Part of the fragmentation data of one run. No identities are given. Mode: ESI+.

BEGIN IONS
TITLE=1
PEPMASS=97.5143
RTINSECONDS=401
56.965 999
72.937 214
55.935 171
87.004 128
90.948 92
END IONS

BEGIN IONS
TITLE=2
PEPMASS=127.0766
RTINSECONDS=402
93.037 999
56.965 691
84.960 588
102.970 220
75.026 146
79.021 98
71.952 84
120.981 77
94.035 67
95.034 60
95.016 51
55.054 47
81.000 43
END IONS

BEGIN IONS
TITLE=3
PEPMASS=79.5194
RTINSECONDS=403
56.965 999
53.002 122
63.998 95
76.515 75
67.510 69
END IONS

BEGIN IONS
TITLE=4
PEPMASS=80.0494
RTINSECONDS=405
56.965 999
80.049 255
53.003 175
63.998 59
END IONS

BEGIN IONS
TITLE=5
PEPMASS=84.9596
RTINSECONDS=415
56.965 999
84.960 303
71.952 137
53.003 56
53.083 23
END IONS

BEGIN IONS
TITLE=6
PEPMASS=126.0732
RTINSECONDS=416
56.965 999
84.960 977
93.037 449
102.970 333
120.981 189
71.952 105
75.026 62
79.021 52
126.073 31
94.036 28
55.055 27
END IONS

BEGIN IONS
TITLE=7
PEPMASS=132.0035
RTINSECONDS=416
97.008 999
122.019 692
99.003 490
72.937 466
90.948 384
55.935 332
56.965 242
88.022 177
86.096 150
93.037 136
125.961 130
108.958 108
62.929 106
113.964 65
END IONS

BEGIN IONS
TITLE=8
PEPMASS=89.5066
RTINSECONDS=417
56.965 999
72.937 325
55.935 301
87.004 88
57.935 23
END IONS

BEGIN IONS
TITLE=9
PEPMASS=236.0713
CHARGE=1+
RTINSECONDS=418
56.965 999
231.995 405
236.072 207
55.935 114
73.991 72
196.169 52
101.933 46
57.070 33
55.893 28
62.978 24
END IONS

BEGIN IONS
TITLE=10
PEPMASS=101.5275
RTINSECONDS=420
56.965 999
88.023 146
79.018 115
97.008 97
END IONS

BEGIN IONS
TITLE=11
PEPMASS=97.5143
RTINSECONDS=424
56.965 999
55.935 155
72.937 143
87.004 84
90.948 82
END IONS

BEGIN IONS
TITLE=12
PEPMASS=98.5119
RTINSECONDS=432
56.965 999
72.937 359
55.935 151
87.004 84
END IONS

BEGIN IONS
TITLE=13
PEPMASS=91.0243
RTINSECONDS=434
56.965 999
88.023 30
END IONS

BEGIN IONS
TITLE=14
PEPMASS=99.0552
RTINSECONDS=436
56.965 999
72.937 161
55.935 157
90.948 119
87.004 117
END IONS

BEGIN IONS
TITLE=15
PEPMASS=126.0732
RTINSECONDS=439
56.965 999
84.960 977
102.970 353
93.037 219
120.981 202
71.952 106
END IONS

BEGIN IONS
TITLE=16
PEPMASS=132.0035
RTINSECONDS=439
97.008 999
122.019 636
99.003 451
72.937 408
55.935 293
90.948 262
88.022 151
62.929 151
71.929 136
113.964 135
125.961 122
56.965 115
86.096 111
93.037 61
END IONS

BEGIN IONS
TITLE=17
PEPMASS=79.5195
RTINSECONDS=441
56.965 999
53.003 232
63.998 108
67.510 51
76.515 41
61.011 33
77.501 27
51.024 20
END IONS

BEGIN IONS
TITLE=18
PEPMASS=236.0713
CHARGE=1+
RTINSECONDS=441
56.965 999
231.995 512
236.072 252
196.169 50
214.202 48
55.935 46
73.991 45
74.976 41
67.092 30
69.000 30
END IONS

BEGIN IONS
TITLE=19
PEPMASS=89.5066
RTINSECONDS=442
56.965 999
72.937 509
55.935 480
87.004 58
57.935 30
END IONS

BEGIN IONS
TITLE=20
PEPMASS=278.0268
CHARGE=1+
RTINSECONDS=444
56.965 999
250.005 790
231.995 689
236.072 228
255.010 167
273.022 102
73.991 95
237.074 48
213.985 32
74.975 27
251.008 27
268.015 26
232.996 21
END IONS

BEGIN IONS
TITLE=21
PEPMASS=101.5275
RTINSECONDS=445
56.965 999
88.023 175
79.018 143
97.008 49
END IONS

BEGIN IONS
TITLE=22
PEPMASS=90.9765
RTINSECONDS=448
56.965 999
57.935 30
88.023 25
END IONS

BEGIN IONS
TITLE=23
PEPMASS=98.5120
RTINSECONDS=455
56.965 999
72.937 187
55.935 177
87.004 51
91.923 47
66.990 40
END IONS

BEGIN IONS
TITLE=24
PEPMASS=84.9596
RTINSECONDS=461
56.965 999
84.959 266
71.952 186
53.002 60
59.919 32
END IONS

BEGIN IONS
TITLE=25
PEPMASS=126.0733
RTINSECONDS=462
56.965 999
84.960 968
102.970 346
120.981 218
93.037 136
71.952 124
END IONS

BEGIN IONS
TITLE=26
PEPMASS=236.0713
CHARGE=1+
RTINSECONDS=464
56.965 999
231.995 480
236.072 247
73.991 189
196.867 37
187.030 35
55.935 34
62.084 28
END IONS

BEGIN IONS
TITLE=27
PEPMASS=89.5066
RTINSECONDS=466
56.965 999
55.935 601
72.937 501
87.004 256
END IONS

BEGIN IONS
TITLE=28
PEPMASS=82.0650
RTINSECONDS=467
56.965 999
71.029 23
74.976 22
END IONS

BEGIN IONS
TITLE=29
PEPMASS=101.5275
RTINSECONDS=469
56.965 999
88.023 128
79.018 120
97.008 71
END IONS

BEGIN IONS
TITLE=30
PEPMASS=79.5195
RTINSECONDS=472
56.965 999
53.003 188
63.998 185
67.510 111
76.515 36
55.018 33
74.500 26
73.044 24
66.691 22
END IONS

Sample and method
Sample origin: Homo sapiens
Acquired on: Q Exactive
Sample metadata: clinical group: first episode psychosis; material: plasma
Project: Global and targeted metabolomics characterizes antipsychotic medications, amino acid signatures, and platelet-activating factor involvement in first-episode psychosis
